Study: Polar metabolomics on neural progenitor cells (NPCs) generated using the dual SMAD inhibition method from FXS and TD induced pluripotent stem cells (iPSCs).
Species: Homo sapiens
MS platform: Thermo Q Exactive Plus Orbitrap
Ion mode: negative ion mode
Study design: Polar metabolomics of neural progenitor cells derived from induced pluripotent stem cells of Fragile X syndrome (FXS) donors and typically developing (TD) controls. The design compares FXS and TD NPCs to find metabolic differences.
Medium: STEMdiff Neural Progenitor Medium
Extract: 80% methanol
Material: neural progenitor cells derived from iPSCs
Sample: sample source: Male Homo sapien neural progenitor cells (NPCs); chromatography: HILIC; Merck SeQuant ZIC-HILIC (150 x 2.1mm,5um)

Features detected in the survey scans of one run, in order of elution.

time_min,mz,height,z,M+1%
0.16,186.067,1.2e5,-,-
0.20,117.020,4.4e5,-,-
0.20,132.029,1.4e5,-,-
0.20,195.067,1.2e5,-,-
0.30,117.019,2.7e5,-,-
0.30,106.044,1.7e5,-,-
0.35,107.049,2.7e5,-,-
0.44,117.019,2.6e5,-,-
0.56,138.066,1.0e6,-,-
0.56,121.040,8.7e5,-,-
0.56,117.019,4.2e5,-,-
0.56,100.998,2.2e5,-,-
0.56,143.035,2.1e5,-,-
0.56,132.029,1.7e5,-,-
0.56,132.039,1.6e5,-,-
0.56,85.003,1.5e5,-,-
0.56,164.057,1.3e5,-,-
0.56,197.057,1.3e5,-,-
0.56,220.084,1.2e5,-,-
0.68,117.019,3.2e5,-,-
0.76,138.066,7.1e5,-,-
0.78,117.019,2.4e5,-,-
0.88,75.007,7.7e5,-,-
0.88,94.003,6.2e5,-,-
0.88,117.019,3.1e5,-,-
0.88,143.035,2.3e5,-,-
0.88,132.029,1.7e5,-,-
0.88,85.003,1.3e5,-,-
0.90,114.018,1.1e6,-,-
0.90,76.003,3.0e5,-,-
0.90,107.060,1.3e5,-,-
0.90,146.046,1.2e5,-,-
0.95,225.089,4.8e5,-,-
0.95,237.089,3.0e5,-,-
0.95,229.084,2.4e5,-,-
0.95,115.029,2.2e5,-,-
0.95,242.105,2.0e5,-,-
0.95,172.051,2.0e5,-,-
0.95,241.084,1.9e5,-,-
0.95,230.068,1.8e5,-,-
